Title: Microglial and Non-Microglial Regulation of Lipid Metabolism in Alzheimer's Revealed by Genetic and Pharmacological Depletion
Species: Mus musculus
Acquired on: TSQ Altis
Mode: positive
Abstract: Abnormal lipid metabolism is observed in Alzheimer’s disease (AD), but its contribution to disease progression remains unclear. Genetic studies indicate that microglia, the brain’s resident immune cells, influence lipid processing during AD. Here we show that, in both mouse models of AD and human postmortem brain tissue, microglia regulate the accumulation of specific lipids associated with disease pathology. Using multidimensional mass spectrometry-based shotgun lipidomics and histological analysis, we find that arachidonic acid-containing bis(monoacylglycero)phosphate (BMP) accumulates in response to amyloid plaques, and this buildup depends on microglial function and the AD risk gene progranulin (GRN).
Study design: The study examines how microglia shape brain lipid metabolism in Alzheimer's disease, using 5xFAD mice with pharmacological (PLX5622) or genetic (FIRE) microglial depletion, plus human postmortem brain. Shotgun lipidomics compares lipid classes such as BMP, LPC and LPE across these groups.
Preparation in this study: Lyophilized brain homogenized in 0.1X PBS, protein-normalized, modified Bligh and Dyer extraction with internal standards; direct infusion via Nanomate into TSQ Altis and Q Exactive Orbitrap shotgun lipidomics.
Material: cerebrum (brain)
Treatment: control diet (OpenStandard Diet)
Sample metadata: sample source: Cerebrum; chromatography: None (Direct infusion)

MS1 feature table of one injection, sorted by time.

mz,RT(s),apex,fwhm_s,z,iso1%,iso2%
985.9,332,2.6e5,38,1,75,-
932.5,332,2.4e5,29,-,-,-
929.4,332,2.4e5,5,1,90,-
965.5,332,2.3e5,17,-,-,-
997.6,332,2.2e5,30,-,-,-
889.3,332,2.2e5,10,-,-,-
875.3,332,2.1e5,18,-,-,-
890.3,332,2.1e5,4,-,-,-
900.8,333,5.2e5,5,-,-,-
855.9,333,3.7e5,10,-,-,-
887.1,333,2.8e5,13,-,-,-
955.1,333,2.2e5,8,-,-,-
637.5,333,2.2e5,9,-,-,-
935.6,333,2.1e5,4,-,-,-
911.6,333,2.3e5,10,-,-,-
678.0,333,2.3e5,19,-,-,-
719.9,333,2.1e5,5,-,-,-
936.8,333,2.1e5,42,-,-,-
649.7,333,2.1e5,15,-,-,-
685.6,334,5.3e5,39,-,-,-
891.6,334,2.7e5,6,1,84,-
939.9,334,2.5e5,23,-,-,-
691.1,334,2.5e5,9,-,-,-
884.6,334,2.3e5,29,-,-,-
931.0,334,2.0e5,6,-,-,-
994.2,334,1.9e5,22,-,-,-
747.4,335,4.4e5,55,-,-,-
653.2,335,3.2e5,5,-,-,-
988.3,335,3.0e5,5,-,-,-
971.0,335,2.2e5,12,-,-,-
954.1,335,2.1e5,6,-,-,-
883.1,335,2.1e5,33,-,-,-
870.5,336,2.6e5,10,-,-,-
866.0,336,2.6e5,11,-,-,-
867.4,336,2.6e5,13,-,-,-
888.8,336,2.5e5,25,-,-,-
896.9,336,2.5e5,12,-,-,-
917.8,337,4.1e5,5,-,-,-
685.2,337,3.7e5,8,-,-,-
662.0,337,2.0e5,10,-,-,-
933.3,337,1.9e5,29,-,-,-
713.8,337,3.7e5,6,-,-,-
711.2,337,3.2e5,16,-,-,-
927.8,337,3.1e5,51,-,-,-
946.4,337,2.2e5,10,-,-,-
972.9,337,2.0e5,17,-,-,-
948.9,337,1.9e5,25,-,-,-
959.2,337,1.9e5,5,-,-,-
866.8,338,4.9e5,10,-,-,-
854.9,338,3.2e5,12,-,-,-
824.0,338,2.7e5,17,-,-,-
641.1,338,2.5e5,10,-,-,-
665.7,338,2.4e5,6,-,-,-
668.6,338,2.3e5,10,-,-,-
707.1,338,2.1e5,7,-,-,-
750.9,338,2.0e5,5,-,-,-
621.1,338,1.9e5,9,-,-,-
975.8,338,1.9e5,29,-,-,-
601.7,339,4.8e5,11,-,-,-
675.0,339,3.8e5,14,-,-,-
687.1,339,2.9e5,6,-,-,-
954.6,339,2.9e5,10,1,87,-
686.2,339,2.7e5,7,-,-,-
957.4,339,2.4e5,19,-,-,-
962.9,339,2.0e5,6,-,-,-
673.3,340,7.6e5,10,-,-,-
998.1,340,2.3e5,10,-,-,-
627.8,340,2.0e5,7,-,-,-
912.7,341,3.9e5,30,-,-,-
885.4,341,3.1e5,10,-,-,-
987.7,341,2.4e5,36,-,-,-
935.4,341,2.4e5,18,-,-,-
702.4,341,2.2e5,14,-,-,-
633.8,341,2.1e5,6,-,-,-
636.4,341,2.1e5,10,-,-,-
940.9,341,2.5e5,51,-,-,-
703.2,341,2.2e5,4,-,-,-
921.3,341,2.0e5,14,-,-,-
888.2,342,2.5e5,19,-,-,-
931.6,342,2.3e5,16,-,-,-
880.2,342,2.0e5,10,-,-,-
667.0,342,2.0e5,12,-,-,-
898.5,343,3.7e5,42,-,-,-
700.1,343,3.6e5,12,-,-,-
871.8,343,3.0e5,26,-,-,-
906.2,343,2.4e5,31,-,-,-
903.1,343,2.2e5,10,-,-,-
890.0,343,2.2e5,9,-,-,-
926.6,343,2.1e5,16,-,-,-
979.7,344,3.9e5,3,1,69,-
859.6,344,2.8e5,55,-,-,-
867.6,344,2.5e5,9,-,-,-
932.0,344,2.4e5,26,-,-,-
607.8,344,2.1e5,15,-,-,-
844.3,344,2.0e5,9,-,-,-
961.1,344,1.9e5,15,-,-,-
747.0,345,3.7e5,14,-,-,-
925.1,345,2.2e5,14,-,-,-
906.0,345,2.0e5,14,-,-,-
825.8,345,6.4e5,5,-,-,-
